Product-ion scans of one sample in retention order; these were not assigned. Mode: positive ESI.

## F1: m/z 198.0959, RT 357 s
over 20%: [154.065, 109.101, 134.037, 143.037, 167.041, 187.086, 132.030, 156.958, 163.150, 182.156, 139.035, 174.968, 196.092, 181.050, 194.977, 186.953, 123.025, 152.119]

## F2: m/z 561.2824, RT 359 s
5 to 20%: [282.048, 149.065, 281.091, 323.095, 515.163, 254.149, 285.138, 308.061, 421.159, 328.921, 331.041, 291.030, 167.006, 186.021, 457.065, 329.091, 471.120]
over 20%: [350.111, 263.079, 331.082, 245.067, 227.058]

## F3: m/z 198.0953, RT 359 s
5 to 20%: [162.189]
over 20%: [164.065, 111.984, 158.977, 143.042, 176.085, 181.042, 153.057, 185.071, 185.093, 117.936, 159.029, 115.954, 181.157, 185.011, 134.032]

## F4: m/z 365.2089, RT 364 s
5 to 20%: [187.060, 238.114, 251.135, 221.035, 253.139, 184.045, 245.067, 259.136, 230.111, 167.001, 157.030, 209.095]
over 20%: [250.132, 229.110, 175.043, 166.039, 217.090, 185.011, 203.023, 196.066, 208.085, 331.071]

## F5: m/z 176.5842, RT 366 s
5 to 20%: [174.855, 131.896, 143.042]
over 20%: [132.030, 119.051, 123.029, 167.000, 153.057, 141.028, 120.029, 97.989, 175.026, 120.998, 110.970, 140.933, 135.926, 161.801, 147.902, 124.152, 167.922]

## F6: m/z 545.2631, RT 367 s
5 to 20%: [313.104, 264.083, 185.009, 317.120, 159.104, 291.072, 167.005, 219.845, 202.258, 311.102, 292.082, 295.078, 315.152]
over 20%: [245.068, 333.123, 227.061, 315.112, 263.081, 545.269, 334.129, 203.018, 253.140]

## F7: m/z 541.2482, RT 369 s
5 to 20%: [333.122, 254.140, 245.067, 267.075, 311.101, 167.004, 315.115, 191.036, 425.671, 251.090, 291.681, 199.028, 312.869, 231.160, 145.041, 250.080, 231.050, 347.107, 185.011, 203.026]
over 20%: [253.142, 263.083]

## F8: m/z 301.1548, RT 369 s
5 to 20%: [283.158, 186.955, 231.277, 258.161]
over 20%: [208.089, 229.109, 221.029, 245.074, 175.046, 232.073, 196.078, 166.042, 282.279, 217.097, 192.101, 250.132, 203.024, 229.063, 127.111, 185.009, 153.035, 176.048]

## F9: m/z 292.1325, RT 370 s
5 to 20%: [131.912, 200.093, 209.043, 250.133, 105.037, 251.088, 254.146, 185.006, 134.071, 246.097, 166.999, 250.087, 189.036, 249.198, 232.070, 262.131, 249.132, 191.032, 204.080, 211.088]
over 20%: [253.142, 161.061]

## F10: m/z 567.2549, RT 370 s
5 to 20%: [241.074]
over 20%: [337.106, 253.143, 254.044, 564.294, 141.965, 227.061, 252.971, 441.300, 157.928, 336.110, 185.036, 491.901, 335.130, 166.042, 315.197, 339.113, 221.029, 188.003, 340.223, 354.112, 363.041]

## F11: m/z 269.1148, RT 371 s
over 20%: [175.044, 185.013, 208.085, 245.070, 196.068, 229.101, 166.037, 217.091, 269.116, 187.061, 203.022, 250.134, 167.001, 259.143, 179.784, 119.055, 216.972, 223.109, 211.832, 166.070, 230.163, 121.026]

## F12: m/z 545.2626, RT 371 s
5 to 20%: [334.130, 253.141, 316.124, 167.004, 263.129, 264.081, 276.081, 185.011, 311.022, 232.167, 245.119, 273.067, 545.267, 313.199, 330.080]
over 20%: [333.121, 263.080, 245.069, 227.060, 203.023, 315.111, 291.074]

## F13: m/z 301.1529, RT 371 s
over 20%: [250.143, 185.017, 229.110, 208.086, 196.064, 230.093, 175.045, 208.015, 251.134, 141.037, 185.036, 203.031, 153.040, 166.037, 238.117, 260.075, 144.028, 217.091, 246.079, 165.057, 187.061, 221.029]

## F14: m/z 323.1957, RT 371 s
over 20%: [229.109, 208.086, 196.065, 161.049, 217.089, 254.141, 238.111, 250.133, 185.011, 187.167, 175.040, 166.032, 268.171, 143.035, 95.083, 239.112, 198.062, 139.040, 141.026, 189.041, 187.059, 98.984]

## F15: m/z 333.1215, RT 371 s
over 20%: [290.034, 263.078, 218.994, 190.978, 242.140, 203.014, 147.120, 301.103, 315.116, 185.011, 273.119, 289.029, 245.066, 291.264, 222.029]

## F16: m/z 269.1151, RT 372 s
5 to 20%: [111.043, 266.140, 166.039, 187.108, 196.069, 229.110, 247.172, 256.102, 257.130, 208.187, 99.079, 138.043, 248.172]
over 20%: [229.156, 175.045, 167.007, 217.085, 185.012, 269.115, 250.126, 263.082, 208.084]

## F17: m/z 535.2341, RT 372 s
over 20%: [245.070, 203.025, 535.239, 263.077, 185.016, 323.094, 247.073, 227.057, 455.299, 261.053, 421.163, 325.083, 422.163, 282.099, 367.121, 198.857, 344.017, 371.139, 167.003, 370.086, 301.051, 420.148]

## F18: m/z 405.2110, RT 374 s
over 20%: [257.092, 299.140, 135.044, 290.136, 251.093, 339.153, 278.121, 211.074, 222.044, 248.085, 187.015, 348.653, 202.075, 243.102, 250.131, 235.102, 269.113, 300.144, 203.019, 270.269, 161.100, 349.114]

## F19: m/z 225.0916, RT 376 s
over 20%: [202.077, 135.043, 211.082, 214.084, 209.149, 206.019, 97.995, 168.144, 213.072, 215.076, 223.002, 161.094, 179.952, 193.075, 111.121, 153.126, 149.092, 177.131, 205.078, 215.111, 135.111, 179.001]

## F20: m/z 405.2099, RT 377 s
over 20%: [299.139, 202.074, 185.013, 257.100, 184.062, 278.119, 221.032, 203.021, 279.123, 167.063, 219.127, 248.097, 211.080, 233.073, 301.134, 297.118, 357.149, 242.143, 405.213, 203.087, 161.096, 389.134]

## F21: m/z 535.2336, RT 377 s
5 to 20%: [305.080, 283.955, 224.039, 253.143, 408.221, 281.059, 333.148, 333.124, 455.142, 168.996, 324.097, 185.010, 264.077, 307.097, 512.594, 244.065]
over 20%: [263.080, 245.069, 323.094, 535.235, 227.059, 203.021]

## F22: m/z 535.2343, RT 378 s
over 20%: [245.069, 185.010, 263.080, 323.093, 325.089, 535.232, 167.000, 228.062, 264.085, 305.181, 281.048, 305.076, 323.131, 204.029, 304.924, 288.006, 420.156, 227.060, 171.010, 331.066, 492.135, 328.319]

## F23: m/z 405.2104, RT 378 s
5 to 20%: [401.111, 245.072, 365.165]
over 20%: [299.141, 269.114, 265.077, 135.044, 196.066, 257.092, 202.080, 203.022, 193.070, 185.016, 130.062, 221.035, 243.095, 176.970, 405.210, 211.083, 247.106, 278.124, 203.045]

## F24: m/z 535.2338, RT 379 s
5 to 20%: [221.042, 266.082, 281.087]
over 20%: [263.083, 245.070, 535.231, 185.010, 227.056, 253.137, 323.100, 264.081, 228.065, 293.964, 375.183, 423.181, 203.023, 475.077, 259.152, 307.219, 490.076, 297.026, 325.098]

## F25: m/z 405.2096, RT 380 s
over 20%: [299.140, 250.077, 371.145, 173.074, 211.086, 293.119, 257.102, 333.121, 359.124, 135.045, 279.122, 202.075, 225.058, 166.996, 278.106, 281.095, 186.014, 203.017, 196.078, 201.132, 166.034, 291.128]

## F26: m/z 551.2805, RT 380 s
over 20%: [253.139, 526.994, 246.088, 537.004, 225.903, 171.103, 344.099, 254.165, 168.929, 279.012, 115.961, 147.062, 475.090, 508.328, 269.788, 237.961, 135.047, 338.072, 254.143, 321.057, 174.955, 495.298]

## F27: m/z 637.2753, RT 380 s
over 20%: [185.014, 535.231, 263.084, 245.067, 227.058, 325.090, 323.089, 312.170, 621.169, 135.049, 536.238, 407.134, 281.041, 354.880, 374.009, 311.176, 303.087, 335.990, 281.088, 265.081, 443.110, 121.103]

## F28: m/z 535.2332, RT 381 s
over 20%: [245.072, 535.232, 323.091, 227.060, 263.081, 221.032, 185.018, 253.147, 457.224, 185.052, 308.102, 246.076, 247.075, 304.147, 221.053, 268.950, 389.032, 421.156, 481.268, 307.157, 319.145, 405.083]

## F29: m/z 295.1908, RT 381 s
up to 5%: [227.064, 192.948, 254.818, 89.020, 250.880, 254.777, 253.722]
5 to 20%: [253.190, 139.075, 295.190, 230.066, 211.092, 168.073, 217.113, 255.145, 111.039, 272.154, 176.970, 145.063]
over 20%: [253.142, 167.069, 254.145]

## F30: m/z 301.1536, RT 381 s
5 to 20%: [175.118]
over 20%: [208.084, 203.023, 129.051, 166.040, 175.037, 221.071, 245.073, 213.005, 153.040, 167.009, 254.045, 171.798, 279.042, 101.041, 260.098, 185.018, 185.147, 168.993, 233.083, 263.081]

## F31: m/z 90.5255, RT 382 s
over 20%: [88.021, 87.002, 79.015, 81.518]

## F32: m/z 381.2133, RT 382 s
over 20%: [185.014, 253.140, 229.114, 321.055, 157.043, 227.052, 166.996, 208.080, 111.045, 174.031, 250.132, 166.045, 230.105, 196.069, 203.018, 129.053, 217.089, 357.096, 221.033, 331.067, 147.072, 341.191]

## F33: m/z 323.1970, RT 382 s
over 20%: [229.110, 250.134, 196.069, 175.039, 221.050, 161.067, 221.031, 238.120, 170.049, 83.047, 166.037, 219.961, 253.142, 285.061, 185.006, 208.087, 254.165, 191.011, 245.077, 254.143, 228.062, 171.103]

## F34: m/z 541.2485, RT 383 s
5 to 20%: [311.101, 426.779, 312.091, 426.172, 397.183, 263.073, 312.219, 498.491, 166.034, 323.199, 226.998, 236.146, 298.958, 333.146, 326.151, 245.082, 507.490, 524.997]
over 20%: [253.138, 333.118, 315.120, 80.950]

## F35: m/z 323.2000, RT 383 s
5 to 20%: [227.064, 166.996, 218.947]
over 20%: [175.043, 203.032, 217.099, 188.069, 250.134, 107.051, 166.039, 185.011, 196.064, 208.047, 131.086, 208.086, 253.141, 135.049, 209.049, 209.083, 93.010, 187.061, 242.063]

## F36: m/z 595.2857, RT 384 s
over 20%: [365.134, 227.053, 535.231, 365.047, 253.189, 245.074, 357.073, 263.083, 538.246, 348.990, 363.035, 478.702, 175.084, 194.076, 458.158, 401.107, 369.444, 253.142, 335.865, 479.124, 228.059, 364.057]

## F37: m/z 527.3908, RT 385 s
5 to 20%: [493.238, 479.245, 351.655, 299.211, 123.115, 216.100, 411.767, 207.036, 333.207, 430.211, 298.137, 382.332, 173.096]
over 20%: [297.242, 253.143, 298.247, 135.079, 295.999, 345.028, 135.044, 525.365, 161.097]

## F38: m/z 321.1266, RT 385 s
5 to 20%: [255.047, 153.091, 297.067]
over 20%: [229.110, 208.015, 166.039, 196.064, 175.047, 295.052, 187.064, 250.128, 208.093, 258.161, 200.988, 244.998, 217.092, 297.019, 228.925, 253.139, 254.140, 245.069, 98.980]

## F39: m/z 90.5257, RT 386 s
5 to 20%: [88.503]
over 20%: [88.023, 79.017, 81.519]

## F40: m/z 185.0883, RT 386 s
5 to 20%: [154.986]
over 20%: [142.021, 83.048, 111.121, 141.037, 128.025, 153.060, 144.018, 113.967, 131.975, 126.970, 131.084, 143.087, 126.952, 97.985, 159.007]

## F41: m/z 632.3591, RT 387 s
over 20%: [402.199, 203.033, 345.120, 89.058, 379.124, 264.075, 285.021, 227.069, 518.666, 185.006, 229.057, 331.215, 159.119, 393.231, 424.884, 333.128, 253.136, 399.317, 290.074, 401.059, 517.141, 400.275]

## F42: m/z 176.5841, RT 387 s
5 to 20%: [127.998]
over 20%: [143.040, 122.002, 120.025, 132.033, 102.013, 163.045, 131.029, 111.047, 97.993, 141.023, 119.101, 165.075]

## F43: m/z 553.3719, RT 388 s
5 to 20%: [324.935, 253.178, 323.121, 321.122, 308.126, 115.960, 437.200, 361.036, 185.014, 510.998, 526.998, 253.743, 255.139, 256.035, 329.130, 227.064, 511.353, 487.151]
over 20%: [253.141, 323.218, 256.149, 254.142]

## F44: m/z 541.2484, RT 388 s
5 to 20%: [245.072, 413.096, 145.070, 311.208]
over 20%: [253.139, 333.115, 254.146, 311.100, 224.930, 498.488, 185.025, 296.971, 203.978, 227.094, 199.028, 455.057, 273.063, 167.003, 264.088, 221.026, 507.480, 80.946]

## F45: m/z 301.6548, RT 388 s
over 20%: [213.189, 208.083, 195.174, 203.024, 185.015, 166.042, 196.075, 152.036, 259.189, 285.279, 187.064, 241.179, 258.158, 107.074, 175.044, 216.235, 203.093, 229.105, 154.072, 250.137, 284.286, 257.137]

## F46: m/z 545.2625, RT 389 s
5 to 20%: [542.407, 322.874, 211.089]
over 20%: [333.121, 245.073, 545.268, 263.081, 334.128, 315.113, 203.021, 291.076, 185.010, 335.146, 228.074, 253.186, 312.099, 411.949, 518.997, 251.134, 507.505, 429.165, 313.087]

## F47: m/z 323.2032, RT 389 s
over 20%: [203.022, 229.107, 185.014, 208.081, 230.114, 250.131, 111.045, 175.042, 283.115, 101.063, 167.001, 259.075, 166.042, 196.064, 217.091, 289.245, 253.148, 123.082, 258.877, 227.055, 236.959, 281.094]

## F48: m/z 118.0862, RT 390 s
5 to 20%: [105.518]
over 20%: [118.086]

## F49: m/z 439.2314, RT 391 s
5 to 20%: [355.139, 209.080, 398.179, 282.172, 320.717, 321.044, 254.149, 144.076, 399.176, 332.239, 355.340, 211.088, 235.135, 174.803, 211.104, 333.117, 210.910, 166.999, 421.269, 399.019]
over 20%: [439.231, 397.180]

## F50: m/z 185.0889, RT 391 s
over 20%: [142.019, 143.040, 131.083, 101.983, 153.042, 182.973, 115.961, 161.973, 148.975, 131.969, 145.022, 113.964, 143.956, 145.106, 179.979, 130.035]

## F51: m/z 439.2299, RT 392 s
5 to 20%: [115.123, 227.097, 248.082, 187.026, 256.080, 211.096, 397.231, 211.126, 240.957, 209.075, 422.176, 364.680, 324.899, 363.132, 127.113, 250.143, 399.057]
over 20%: [439.233, 397.184, 191.767, 355.137, 229.105]

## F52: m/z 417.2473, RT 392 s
over 20%: [129.054, 187.097, 148.074, 171.105, 263.072, 245.066, 314.090, 371.135, 145.046, 233.022, 172.103, 248.151, 250.127, 247.159, 263.130, 146.056, 101.057, 227.052, 298.024, 167.001, 221.032, 259.050]

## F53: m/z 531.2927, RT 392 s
5 to 20%: [231.165, 203.022, 160.840, 305.198, 367.159, 383.192, 217.110, 323.092, 185.010, 234.146, 339.109, 493.221, 212.098, 502.006, 299.199, 488.293, 297.242, 302.148]
over 20%: [253.142, 301.143, 254.149, 245.070]

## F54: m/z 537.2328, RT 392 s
over 20%: [203.023, 263.080, 245.075, 535.231, 246.076, 227.060, 253.143, 167.001, 185.013, 323.097, 457.216, 306.321, 422.157, 311.120, 326.104, 496.276, 264.095, 189.002, 431.103, 395.730, 239.137, 504.204]

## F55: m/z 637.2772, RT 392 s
5 to 20%: [264.079, 325.093, 189.112, 307.083, 404.918, 227.061, 401.111, 323.090, 535.240, 203.025, 343.104, 185.013, 361.116]
over 20%: [405.168, 263.079, 406.167, 245.066, 269.136, 537.237, 160.202, 260.941, 407.183]

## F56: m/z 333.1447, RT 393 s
over 20%: [333.147, 149.093, 221.037, 263.079, 167.004, 121.103, 201.182, 259.069, 185.006, 231.096, 184.120, 90.974, 143.104, 201.123, 232.931, 331.200, 315.120, 157.963, 203.031, 205.027, 310.318, 277.185]

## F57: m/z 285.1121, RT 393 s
5 to 20%: [180.144, 235.120, 283.275, 223.911, 166.101]
over 20%: [285.112, 166.070, 135.043, 265.265, 221.038, 231.117, 136.044, 188.039, 222.993, 193.157, 263.071, 227.061, 235.221, 168.188, 261.050]

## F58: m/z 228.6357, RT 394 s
5 to 20%: [153.121, 147.067, 146.063, 166.052, 100.918, 210.157, 151.147]
over 20%: [171.103, 111.047, 129.055, 175.079, 101.064, 189.109, 184.085, 218.078, 171.137, 172.989, 146.937, 170.096, 203.024, 78.080, 194.070]

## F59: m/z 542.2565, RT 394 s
over 20%: [333.121, 253.144, 245.069, 185.017, 311.099, 315.109, 313.099, 80.948, 429.309, 191.019, 332.928, 450.864, 389.212, 400.172, 167.001, 269.123, 289.063, 82.942, 333.066, 507.490, 471.867, 263.082]

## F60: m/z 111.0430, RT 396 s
5 to 20%: [99.096]
over 20%: [88.022, 90.006, 100.029, 78.002, 99.009, 83.051, 88.005, 111.044, 96.014, 101.061]

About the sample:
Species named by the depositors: Homo sapiens
Instrument: maXis
Preparation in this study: Products extracted in 50:50 ethanol/water, dried, resuspended with internal standards (fluconazole, amitriptyline); UPLC C18 column, maXis Q-TOF, positive ESI, data-dependent MS/MS, m/z 80-2000.
Sample: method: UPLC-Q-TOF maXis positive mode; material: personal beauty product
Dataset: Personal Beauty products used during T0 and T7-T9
